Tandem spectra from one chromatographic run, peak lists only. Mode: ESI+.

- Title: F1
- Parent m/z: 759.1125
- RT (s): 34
121.0641,24; 138.0912,30; 540.0088,7; 622.0269,100; 623.0251,14
//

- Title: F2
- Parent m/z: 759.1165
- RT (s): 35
121.0657,23; 138.0906,31; 139.0890,4; 289.9401,5; 477.9862,5; 540.0076,4; 558.0253,7; 622.0283,100;
623.0246,17
//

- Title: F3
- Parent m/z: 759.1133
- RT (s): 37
121.0641,28; 122.0676,7; 138.0903,35; 139.0921,5; 540.0086,5; 622.0291,100; 623.0296,13
//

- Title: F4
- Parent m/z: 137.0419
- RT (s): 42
87.0180,3; 93.0708,3; 117.0127,3; 119.0350,8; 121.0649,10; 137.0446,100
//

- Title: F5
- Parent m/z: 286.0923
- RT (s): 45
135.0278,12; 139.0080,10; 143.0101,10; 152.0570,47; 153.0401,100; 178.0517,12; 190.0547,15; 191.9698,8;
215.0841,10; 232.0547,12; 233.0687,10; 243.0233,8; 268.0778,30; 268.1203,9
//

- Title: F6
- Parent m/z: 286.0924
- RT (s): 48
89.0216,10; 110.0349,11; 152.0561,39; 153.0406,100; 154.0408,14; 161.0475,9; 174.0416,10; 190.0495,24;
208.0591,11; 232.0636,12; 250.0677,14; 268.0847,48; 269.0835,11; 270.1996,12
//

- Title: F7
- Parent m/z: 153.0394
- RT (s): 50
110.0297,9; 126.0551,6; 136.0113,14; 141.0272,6; 151.0474,7; 153.0390,100
//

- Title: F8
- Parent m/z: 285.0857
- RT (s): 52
118.0601,8; 136.0139,9; 149.1080,9; 152.0566,32; 153.0402,100; 160.0358,20; 160.1148,9; 165.0995,8;
208.0563,17; 232.0517,11; 235.8766,10; 265.2484,8; 268.0370,15; 268.0825,43
//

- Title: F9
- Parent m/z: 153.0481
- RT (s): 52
80.0462,39; 84.0792,24; 86.0611,31; 90.0627,100; 97.0643,56; 100.9679,30; 110.0338,28; 136.0154,83;
140.0205,45; 142.9160,75
//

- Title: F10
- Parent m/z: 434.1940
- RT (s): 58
75.0938,48; 118.9162,53; 146.0278,52; 155.8922,48; 171.1104,52; 173.0796,83; 184.1385,55; 187.1093,50;
201.0675,100; 223.1564,53; 332.0720,57; 374.1754,47; 404.9687,47; 432.1084,59
//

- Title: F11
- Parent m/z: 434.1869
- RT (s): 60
110.0604,9; 127.0384,9; 215.0842,8; 226.1541,8; 281.1455,8; 308.9742,9; 313.1633,9; 323.1459,13;
376.9948,9; 384.0519,11; 389.8908,12; 416.1769,14; 417.2357,11; 434.1863,100
//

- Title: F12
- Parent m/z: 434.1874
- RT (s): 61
115.1182,7; 153.0392,14; 157.1153,8; 200.0555,7; 200.1342,7; 201.0761,8; 220.9917,8; 234.0655,7;
320.0663,6; 323.1615,7; 333.1263,7; 343.1245,7; 356.3550,11; 434.1860,100
//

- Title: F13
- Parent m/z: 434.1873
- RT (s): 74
127.0879,3; 159.0593,3; 169.0997,6; 201.0673,9; 218.0952,4; 266.0990,3; 316.1231,3; 324.1541,3;
347.1591,4; 357.0613,3; 392.1816,5; 416.1813,6; 418.1776,3; 434.1860,100
//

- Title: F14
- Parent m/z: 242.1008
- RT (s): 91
83.0586,7; 95.0860,8; 108.0348,10; 136.0393,11; 136.0776,8; 168.0703,9; 180.0658,7; 189.1295,11;
195.0008,11; 195.0841,10; 211.0854,9; 215.1298,7; 231.0870,14; 242.1020,100
//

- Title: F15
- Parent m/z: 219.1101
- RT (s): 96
111.0428,12; 121.1021,8; 148.0143,10; 156.1027,14; 158.0578,12; 162.0004,12; 171.0580,18; 176.9426,15;
183.0477,13; 202.1021,8; 210.9460,8; 211.1343,20; 217.1054,100; 219.1111,66
//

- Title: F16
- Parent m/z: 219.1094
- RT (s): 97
77.0872,16; 90.0557,15; 112.0718,8; 147.0471,10; 148.0611,8; 154.9435,10; 157.1047,12; 162.0651,14;
201.0730,13; 217.1039,100; 219.1073,85
//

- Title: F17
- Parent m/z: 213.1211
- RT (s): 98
89.0593,18; 133.0852,17; 177.1108,5; 195.1219,100; 196.1239,5; 213.1207,8
//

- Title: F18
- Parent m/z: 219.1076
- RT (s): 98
83.0459,7; 98.9781,9; 114.0974,7; 116.0286,9; 132.1023,6; 152.1899,11; 158.9852,9; 191.0581,6;
194.9250,9; 194.9488,6; 200.0602,10; 214.9352,10; 217.1062,100; 219.1103,68
//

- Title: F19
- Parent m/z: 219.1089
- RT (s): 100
91.0504,15; 99.0424,10; 102.9717,11; 125.9842,8; 127.0368,10; 139.0768,6; 149.0383,10; 160.0746,9;
170.9810,6; 191.0671,11; 195.0587,7; 200.0962,8; 217.1059,100; 219.1123,53
//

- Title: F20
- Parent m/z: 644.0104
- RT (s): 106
203.0665,7; 289.9729,6; 467.1433,5; 467.3182,5; 496.1951,6; 512.1272,6; 522.9922,6; 539.9904,5;
550.0228,10; 594.1136,5; 602.0118,6; 641.0045,12; 641.5213,5; 644.0133,100
//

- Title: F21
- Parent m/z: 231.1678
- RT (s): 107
84.0758,4; 86.0959,100; 120.0450,5; 130.0825,5; 159.0467,4; 214.0499,8; 215.0927,5; 231.1669,32
//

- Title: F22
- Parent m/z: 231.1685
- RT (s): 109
76.0366,6; 86.0509,6; 86.0954,100; 87.1004,9; 130.1094,8; 139.0851,6; 144.0776,5; 189.1083,6;
196.0610,5; 200.0656,6; 212.1281,5; 227.0641,6; 228.0638,5; 231.1670,43
//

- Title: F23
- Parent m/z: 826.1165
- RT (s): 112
126.0470,4; 170.0501,4; 176.0904,5; 188.0666,17; 205.0938,35; 206.0963,4; 262.0097,7; 455.9791,5;
497.2639,5; 622.0295,100; 622.4156,5; 623.0290,17; 644.0057,6; 757.5775,6
//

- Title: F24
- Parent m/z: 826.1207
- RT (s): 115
188.0712,20; 189.0721,9; 205.0955,20; 415.9597,4; 476.0043,5; 540.0002,11; 622.0250,100; 623.0021,7;
623.0419,7; 624.0352,5
//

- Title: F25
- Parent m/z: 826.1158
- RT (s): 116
159.0915,8; 188.0703,35; 205.0974,38; 206.0986,10; 208.0592,7; 311.9456,6; 351.9655,4; 413.9722,4;
415.9649,6; 470.6616,4; 540.1355,4; 544.5944,4; 622.0300,100; 623.0344,11
//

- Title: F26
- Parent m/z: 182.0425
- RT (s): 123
84.0829,4; 97.9671,5; 109.0478,5; 113.9638,7; 123.0427,4; 124.0492,5; 125.0249,5; 136.0369,5;
138.0532,5; 141.9568,9; 159.9714,10; 164.0324,100; 165.0517,10; 182.0438,53
//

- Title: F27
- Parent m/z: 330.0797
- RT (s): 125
192.0701,9; 196.0385,5; 213.1563,6; 224.0355,9; 237.0623,5; 249.0676,12; 250.0710,5; 265.0606,28;
266.0624,7; 293.0553,96; 294.0588,23; 311.0654,100; 312.0691,30; 330.0769,13
//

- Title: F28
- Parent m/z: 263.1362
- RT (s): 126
261.1300,100; 263.1370,27
//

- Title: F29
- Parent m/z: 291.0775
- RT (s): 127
86.0940,5; 133.1020,5; 147.0834,6; 189.0771,6; 221.0766,7; 239.0822,7; 247.1129,5; 251.0510,5;
265.0832,8; 268.1560,6; 273.0419,6; 289.0892,100; 289.1522,5; 291.0803,35
//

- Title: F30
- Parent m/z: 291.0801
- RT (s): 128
139.8908,11; 159.1118,10; 183.0799,11; 185.1609,11; 195.0532,15; 221.0679,13; 231.0800,15; 239.1387,11;
250.2816,10; 265.1305,11; 282.0326,15; 289.0370,18; 289.0879,100; 289.1257,12
//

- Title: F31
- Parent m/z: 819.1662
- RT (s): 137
190.0182,12; 208.0284,14; 226.0386,12; 270.0278,13; 359.0887,5; 385.0721,30; 386.0760,6; 403.0811,21;
404.0822,6; 429.0607,26; 447.0709,100; 448.0733,18; 624.1137,41; 625.1199,14
//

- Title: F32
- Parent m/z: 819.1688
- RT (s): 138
190.0170,19; 208.0288,28; 226.0386,15; 270.0277,18; 367.0630,6; 385.0685,26; 403.0831,17; 429.0616,25;
430.0613,7; 447.0709,100; 448.0723,18; 449.0697,6; 624.1160,38; 625.1130,12
//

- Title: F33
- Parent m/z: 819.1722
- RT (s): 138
208.0277,14; 226.0400,11; 252.0197,5; 270.0252,11; 341.0832,4; 385.0727,34; 403.0826,21; 429.0607,18;
430.0620,4; 447.0701,100; 448.0746,15; 624.1135,33; 625.1209,13
//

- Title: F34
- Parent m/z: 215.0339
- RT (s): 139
136.0366,25; 144.0791,59; 148.9877,11; 152.0694,20; 178.0487,100; 179.0548,31; 185.0131,9; 190.0155,21;
194.0302,15; 196.0585,69; 197.0615,9; 208.0267,33; 209.0287,12; 215.0376,14
//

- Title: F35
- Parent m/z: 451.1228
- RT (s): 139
120.0814,5; 124.0745,5; 130.0669,5; 143.1182,5; 236.0195,6; 249.1617,6; 256.1188,10; 303.1086,6;
331.1701,7; 353.4065,6; 448.2158,11; 449.1432,8; 449.2243,5; 451.1210,100
//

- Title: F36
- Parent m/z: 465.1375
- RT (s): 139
183.0815,6; 239.0910,8; 257.1071,7; 267.0818,6; 270.1453,7; 270.9980,7; 302.1883,6; 362.1603,6;
373.1301,6; 385.1478,10; 387.1515,8; 447.1322,6; 463.1675,13; 465.1396,100
//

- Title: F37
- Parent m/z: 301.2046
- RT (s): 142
89.0588,24; 133.0854,28; 177.1118,12; 283.1749,100; 284.1795,12
//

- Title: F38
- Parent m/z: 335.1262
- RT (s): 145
136.0394,5; 164.0715,4; 195.0570,4; 275.1137,8; 299.0970,7; 300.0869,10; 317.1108,16; 318.1051,9;
333.1134,96; 335.1220,100
//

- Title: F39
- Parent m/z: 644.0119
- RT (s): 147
213.1264,11; 235.1196,13; 306.1466,9; 314.1620,10; 314.8610,9; 340.0286,10; 372.2171,8; 381.0590,9;
489.2969,10; 511.1928,9; 527.2100,9; 567.5922,13; 641.0135,13; 644.0080,100
//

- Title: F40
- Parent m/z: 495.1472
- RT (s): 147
137.0762,11; 156.0843,11; 178.0464,10; 193.1188,10; 209.0932,12; 240.8906,10; 375.1986,38; 411.7907,12;
419.1735,9; 453.0272,10; 468.1755,10; 474.1896,10; 493.2139,15; 495.1437,100
//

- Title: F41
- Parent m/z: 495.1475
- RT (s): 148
116.0693,9; 148.9289,7; 163.0783,7; 167.0782,7; 214.0944,9; 218.0348,9; 240.0602,8; 282.1193,7;
337.8785,10; 355.2076,9; 476.2116,7; 477.2132,7; 492.2602,8; 495.1474,100
//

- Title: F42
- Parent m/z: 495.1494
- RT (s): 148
116.0763,5; 121.0652,5; 143.0874,6; 151.0278,5; 169.0253,7; 175.1303,5; 235.1153,5; 276.0373,5;
375.2022,8; 427.0661,6; 484.6802,5; 492.1852,6; 493.1541,7; 495.1469,100
//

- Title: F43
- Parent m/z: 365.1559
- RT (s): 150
305.1571,11; 306.1581,5; 363.1613,100; 365.1560,88
//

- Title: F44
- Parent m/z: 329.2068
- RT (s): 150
89.0587,100; 90.0633,5; 133.0854,86; 134.0887,12; 177.1115,39; 178.1144,5; 221.1378,6; 239.1489,7;
283.1728,8; 327.2010,91
//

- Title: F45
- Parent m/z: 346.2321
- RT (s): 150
89.0588,43; 133.0852,42; 134.0887,4; 177.1116,18; 221.1365,5; 239.1477,4; 327.2007,100; 328.2042,31;
329.2078,7; 344.2269,7
//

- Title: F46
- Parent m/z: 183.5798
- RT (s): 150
97.9678,8; 101.9485,4; 119.0039,6; 126.0420,13; 139.0519,47; 145.0141,6; 148.0587,15; 159.9664,5;
161.0116,7; 161.0642,100; 162.0729,4; 163.0285,18; 181.0348,11
//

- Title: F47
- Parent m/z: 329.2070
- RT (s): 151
89.0590,82; 90.0624,6; 133.0853,100; 134.0888,11; 177.1118,42; 178.1145,7; 221.1378,8; 239.1482,8;
283.1747,9; 327.2007,98; 329.2090,5
//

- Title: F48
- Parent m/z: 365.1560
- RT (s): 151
305.1571,11; 363.1624,100; 365.1584,18
//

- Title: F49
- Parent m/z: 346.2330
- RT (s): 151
89.0587,47; 133.0852,44; 134.0893,4; 177.1114,20; 221.1387,5; 283.1743,4; 327.2007,100; 328.2043,32;
329.2076,5; 344.2282,6
//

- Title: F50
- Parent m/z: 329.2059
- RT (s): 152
89.0591,81; 90.0627,8; 116.0697,5; 133.0851,100; 134.0878,10; 177.1117,39; 178.1157,8; 221.1382,8;
239.1482,8; 283.1747,6; 327.2016,82
//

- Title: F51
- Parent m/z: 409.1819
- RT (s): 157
407.1903,73; 409.1823,100
//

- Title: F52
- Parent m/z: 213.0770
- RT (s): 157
125.0256,9; 139.0319,23; 139.0520,18; 147.0362,39; 161.0485,10; 161.0663,18; 176.9867,25; 180.9997,9;
182.0485,9; 183.0763,23; 193.0195,10; 204.0727,9; 207.0252,11; 213.0768,100
//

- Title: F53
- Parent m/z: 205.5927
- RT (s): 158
89.0605,8; 100.9894,8; 120.0806,7; 126.0405,6; 136.0793,4; 139.0527,14; 145.0163,13; 161.0635,45;
163.0267,19; 181.0381,10; 183.0775,100; 189.0411,10; 191.0814,6
//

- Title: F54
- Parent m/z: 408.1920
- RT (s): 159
349.1837,49; 350.1870,12; 408.1917,100
//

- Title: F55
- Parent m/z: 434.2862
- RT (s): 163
89.0590,34; 133.0853,37; 177.1117,18; 221.1378,7; 415.2535,100; 416.2570,19; 417.2605,6; 432.2802,30
//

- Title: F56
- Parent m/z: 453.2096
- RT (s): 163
451.2154,49; 453.2104,100
//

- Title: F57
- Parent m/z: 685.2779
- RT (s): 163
89.0592,23; 133.0846,18; 156.0110,8; 177.1104,7; 221.1364,4; 271.0300,9; 272.0392,5; 415.2518,100;
416.2559,21
//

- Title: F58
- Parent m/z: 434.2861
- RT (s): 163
89.0588,29; 133.0853,34; 177.1115,21; 221.1376,7; 415.2534,100; 416.2566,25; 417.2598,5; 432.2800,35
//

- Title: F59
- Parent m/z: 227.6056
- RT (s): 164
133.9312,5; 139.0509,16; 145.0147,16; 148.0585,6; 152.0617,6; 161.0649,45; 163.0279,23; 174.0783,6;
181.0371,8; 183.0778,39; 189.0446,15; 205.0904,100; 207.0535,34; 225.0610,8
//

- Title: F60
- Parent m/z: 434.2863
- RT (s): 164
89.0589,28; 133.0854,38; 177.1115,22; 221.1374,8; 415.2535,100; 416.2575,23; 417.2599,6; 432.2803,32
//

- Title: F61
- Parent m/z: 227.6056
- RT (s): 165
139.0533,18; 144.0466,10; 145.0161,31; 152.0627,11; 161.0650,74; 163.0269,33; 164.0300,10; 174.0750,13;
181.0373,16; 183.0782,82; 189.0434,36; 205.0913,100; 207.0550,91; 208.0571,14
//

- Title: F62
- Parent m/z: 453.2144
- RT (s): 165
393.2086,11; 451.2146,100; 453.2140,9
//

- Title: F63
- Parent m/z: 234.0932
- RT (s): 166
86.0974,12; 133.0144,10; 139.0340,9; 139.0462,9; 146.0375,12; 161.0670,66; 165.0555,12; 169.0495,9;
183.0780,28; 186.8724,9; 205.0437,9; 205.0913,37; 231.0465,9; 234.0933,100
//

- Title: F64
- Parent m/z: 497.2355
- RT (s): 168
136.0733,2; 177.1103,2; 363.1674,3; 495.1291,2; 495.2394,43; 497.2341,100
//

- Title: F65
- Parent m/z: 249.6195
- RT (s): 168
128.0638,7; 145.0164,22; 152.0639,8; 161.0658,19; 163.0278,31; 174.0733,10; 181.0367,9; 183.0773,47;
189.0452,18; 196.0845,20; 205.0910,51; 207.0540,62; 227.1035,100; 233.0689,47
//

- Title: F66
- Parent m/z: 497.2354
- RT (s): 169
495.2409,56; 497.2351,100
//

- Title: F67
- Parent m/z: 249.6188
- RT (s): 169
89.0593,8; 139.0524,20; 145.0169,23; 161.0631,32; 163.0284,18; 181.0388,13; 183.0768,19; 189.0440,18;
196.0860,13; 205.0901,38; 207.0547,44; 225.0612,9; 227.1042,100; 233.0660,27
//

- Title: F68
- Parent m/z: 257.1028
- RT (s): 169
138.0312,41; 147.0364,100; 160.0458,41; 161.0668,19; 179.0000,32; 182.0582,29; 204.0754,49; 205.0132,36;
222.1846,17; 225.9625,16; 226.0889,25; 234.0932,17; 235.0870,38; 240.1969,47
//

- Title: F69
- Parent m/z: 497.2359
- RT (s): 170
437.2347,10; 495.2410,100; 497.2364,27
//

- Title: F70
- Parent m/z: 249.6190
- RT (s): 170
139.0514,15; 145.0177,22; 161.0650,38; 163.0289,21; 181.0356,16; 183.0779,18; 187.0291,7; 189.0450,32;
196.0879,9; 205.0921,41; 207.0522,35; 227.1051,100; 228.1052,10; 233.0693,43
//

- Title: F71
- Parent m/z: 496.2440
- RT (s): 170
437.2350,54; 438.2372,11; 439.2387,3; 496.2450,100
//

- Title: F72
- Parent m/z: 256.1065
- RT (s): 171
126.0433,17; 146.0417,17; 147.0369,10; 159.0802,8; 160.0536,7; 163.0277,10; 182.0582,9; 189.0409,8;
195.0571,9; 204.0689,7; 205.0901,14; 227.1041,14; 234.0938,11; 256.1075,100
//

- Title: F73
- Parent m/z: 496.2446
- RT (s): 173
89.0607,3; 207.0692,3; 217.0490,3; 341.1035,4; 415.2331,3; 427.6583,3; 437.2343,60; 438.2426,8;
439.2379,4; 493.2278,3; 493.2748,7; 494.2649,3; 494.3130,3; 496.2444,100
//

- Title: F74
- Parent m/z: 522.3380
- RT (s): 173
89.0590,31; 133.0853,35; 177.1111,19; 221.1382,7; 265.1636,5; 503.3061,100; 504.3090,24; 505.3095,6;
520.3326,95; 522.3388,5
//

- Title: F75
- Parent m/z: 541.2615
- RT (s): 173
508.1422,2; 539.2668,30; 541.2625,100
//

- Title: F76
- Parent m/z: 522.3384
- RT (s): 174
89.0589,33; 133.0854,37; 177.1117,19; 221.1377,7; 265.1641,4; 503.3062,100; 504.3095,24; 505.3119,5;
520.3328,98; 522.3369,5
//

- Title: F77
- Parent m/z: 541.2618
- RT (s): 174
539.2665,54; 541.2606,100
//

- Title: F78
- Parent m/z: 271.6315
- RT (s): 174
145.0164,17; 161.0636,20; 163.0293,17; 174.0738,7; 183.0791,13; 189.0439,20; 196.0852,12; 205.0912,10;
207.0528,33; 218.0965,17; 227.1052,20; 233.0694,26; 249.1166,100; 251.0807,45
//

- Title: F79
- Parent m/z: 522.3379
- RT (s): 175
89.0590,32; 133.0853,36; 177.1117,20; 221.1379,7; 265.1651,5; 503.3065,100; 504.3098,24; 505.3120,5;
520.3332,99; 522.3389,6
//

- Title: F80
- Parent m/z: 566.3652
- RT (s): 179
89.0590,21; 133.0853,26; 177.1116,12; 221.1382,4; 547.3322,66; 548.3355,17; 549.3384,4; 564.3588,100;
566.3644,6
//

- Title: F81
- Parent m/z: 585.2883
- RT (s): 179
139.0898,1; 171.0810,1; 293.1404,1; 539.2670,1; 583.2953,23; 585.2892,100
//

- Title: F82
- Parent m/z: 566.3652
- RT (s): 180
89.0590,24; 133.0853,25; 177.1117,13; 221.1378,5; 547.3329,66; 548.3353,16; 549.3380,4; 564.3591,100;
566.3638,5
//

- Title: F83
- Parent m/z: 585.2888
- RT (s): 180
583.2930,62; 585.2885,100
//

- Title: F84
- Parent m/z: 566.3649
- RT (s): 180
89.0589,23; 133.0854,27; 177.1116,14; 221.1370,4; 547.3325,65; 548.3358,17; 564.3588,100; 566.3651,6
//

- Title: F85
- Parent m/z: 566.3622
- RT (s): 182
89.0591,31; 133.0855,31; 177.1112,14; 221.1389,4; 547.3321,62; 548.3329,14; 564.3584,100; 566.3672,4
//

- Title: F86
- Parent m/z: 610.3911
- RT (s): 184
89.0591,19; 133.0854,23; 177.1117,10; 591.3589,45; 592.3628,13; 608.3859,100; 610.3905,6
//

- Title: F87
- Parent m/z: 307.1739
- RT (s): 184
89.0589,100; 90.0636,14; 121.0292,9; 133.0865,78; 144.0776,77; 147.0481,13; 166.0891,39; 177.1117,52;
181.0657,14; 188.1011,37; 193.0641,12; 211.0356,9; 221.1356,9; 283.1746,20
//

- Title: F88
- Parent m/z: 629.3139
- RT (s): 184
315.1591,3; 627.3203,47; 629.3147,100
//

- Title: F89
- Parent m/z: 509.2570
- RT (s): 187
110.0640,3; 133.0864,4; 134.0773,4; 155.0959,4; 304.1732,3; 311.1681,3; 390.0964,4; 410.1030,4;
463.2546,4; 484.3814,3; 501.2432,5; 501.7527,4; 507.7042,3; 509.2560,100
//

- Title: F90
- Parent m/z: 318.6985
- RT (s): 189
80.0536,16; 89.0590,97; 90.0620,5; 102.0668,28; 124.0799,26; 133.0853,100; 134.0893,5; 146.0941,15;
155.0991,26; 164.1037,4; 177.1111,37; 199.1252,7; 221.1381,8
//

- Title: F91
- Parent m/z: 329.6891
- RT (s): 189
89.0590,100; 107.0677,5; 133.0850,50; 144.0760,57; 166.0898,55; 177.1097,36; 188.1028,24; 210.1154,7;
221.1393,9; 295.0981,6
//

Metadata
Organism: Homo sapiens
Mass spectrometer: maXis impact HD
Run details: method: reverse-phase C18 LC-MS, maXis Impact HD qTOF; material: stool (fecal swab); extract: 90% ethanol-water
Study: American Gut Phase 1 - Metabolomics
